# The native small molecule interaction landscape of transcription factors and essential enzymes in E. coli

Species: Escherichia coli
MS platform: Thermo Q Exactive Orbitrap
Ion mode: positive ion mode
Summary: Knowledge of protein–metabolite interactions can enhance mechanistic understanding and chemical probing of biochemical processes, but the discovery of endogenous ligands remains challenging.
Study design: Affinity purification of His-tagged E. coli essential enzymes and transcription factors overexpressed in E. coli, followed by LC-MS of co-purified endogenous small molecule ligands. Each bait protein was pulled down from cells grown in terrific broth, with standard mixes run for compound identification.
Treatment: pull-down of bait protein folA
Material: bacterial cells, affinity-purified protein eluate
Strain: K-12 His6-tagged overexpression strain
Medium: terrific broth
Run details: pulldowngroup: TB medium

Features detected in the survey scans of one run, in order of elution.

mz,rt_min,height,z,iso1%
241.231,2.09,5.5e4,-,-
255.219,2.09,4.5e4,-,-
218.045,2.09,4.0e4,-,-
502.812,2.09,3.0e4,-,-
462.818,2.11,4.9e4,-,-
279.084,2.11,4.6e4,-,-
222.961,2.11,3.6e4,-,-
396.847,2.19,6.8e4,-,-
196.070,2.19,6.3e4,-,-
146.153,2.24,5.2e4,-,-
575.110,2.24,2.9e4,-,-
235.331,2.26,5.4e4,-,-
117.959,2.26,4.8e4,-,-
282.044,2.26,4.4e4,-,-
224.257,2.26,3.8e4,-,-
302.904,2.28,4.6e4,-,-
233.043,2.28,3.7e4,-,-
329.245,2.28,2.7e4,-,-
709.185,2.30,6.4e4,-,-
120.123,2.30,5.2e4,-,-
338.008,2.30,3.6e4,-,-
160.901,2.30,2.7e4,-,-
180.901,2.32,3.8e4,-,-
105.131,2.37,3.0e4,-,-
877.816,2.39,3.8e4,-,-
165.131,2.39,2.9e4,-,-
240.221,2.41,4.3e4,-,-
178.058,2.43,2.7e4,-,-
242.028,2.47,7.0e4,-,-
154.922,2.47,6.8e4,-,-
219.085,2.47,3.5e4,-,-
303.103,2.52,5.8e4,-,-
152.070,2.52,2.5e4,-,-
170.177,2.54,3.4e4,-,-
224.257,2.56,3.5e4,-,-
198.039,2.56,3.4e4,-,-
217.084,2.58,4.3e4,-,-
116.107,2.60,2.9e4,-,-
877.816,2.62,3.7e4,-,-
180.901,2.64,3.9e4,-,-
